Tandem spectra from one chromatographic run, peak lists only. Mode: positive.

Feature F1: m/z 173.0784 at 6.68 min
strong (>30%): 97.988 108.057 113.938 114.092 130.059 131.081 148.976 151.944 152.034
medium (5-30%): 103.075 151.993

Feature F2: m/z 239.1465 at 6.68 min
strong (>30%): 89.065 99.115 154.096 158.082 210.095 211.209
medium (5-30%): 117.889 159.034 173.785

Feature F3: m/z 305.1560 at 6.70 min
strong (>30%): 133.101 175.072 235.127 258.932 274.022 283.690 305.153
medium (5-30%): 138.050 152.940 169.053 200.110 203.080 203.996 212.204 218.127 244.008 246.050 257.931

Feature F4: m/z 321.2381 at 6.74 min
strong (>30%): 95.083 104.060 110.058 114.095 155.055 171.135 194.217 226.101 240.962 263.137 264.077 277.095 302.096
medium (5-30%): 217.998 284.780 293.873

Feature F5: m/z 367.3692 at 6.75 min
strong (>30%): 139.148 161.013 175.146 194.190 207.043 221.109 222.872 249.129 282.850 283.841 304.985 323.321 365.128 367.370
medium (5-30%): 123.112 172.159 345.208 351.308

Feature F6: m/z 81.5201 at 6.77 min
strong (>30%): 79.016

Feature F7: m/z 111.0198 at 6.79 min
strong (>30%): 88.021 89.024 97.014 97.031 100.009 101.014 109.018

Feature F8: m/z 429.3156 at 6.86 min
strong (>30%): 429.314
medium (5-30%): 177.114 226.887 265.160 286.103 316.833 323.164 324.308 338.349 343.223 366.067 368.906 384.144 391.285 397.167 411.232 411.281 427.316

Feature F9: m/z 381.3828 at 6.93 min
strong (>30%): 114.072 139.043 142.012 157.134 159.004 172.055 197.107 233.220 244.123 250.083 269.209 273.263 296.948 321.918 323.253 350.272 359.154 381.382

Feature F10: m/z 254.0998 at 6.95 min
strong (>30%): 139.991 172.095 178.060 194.075 194.988 199.150 239.154 244.151 252.178 254.100
medium (5-30%): 85.097 86.057 99.988 166.132 195.083 232.141 237.190
weak (<5%): 112.078

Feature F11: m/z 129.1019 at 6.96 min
strong (>30%): 88.081 102.066 129.105

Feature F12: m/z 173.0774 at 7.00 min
strong (>30%): 114.087 173.079

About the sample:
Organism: Pan troglodytes
Instrument: maXis
Preparation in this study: Skin swabs extracted; C18 reversed-phase LC-MS/MS, positive mode, maXis qTOF.
Method: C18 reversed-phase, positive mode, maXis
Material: skin swab
Project: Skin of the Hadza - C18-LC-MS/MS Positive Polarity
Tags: food, honey, plants, environment
Repository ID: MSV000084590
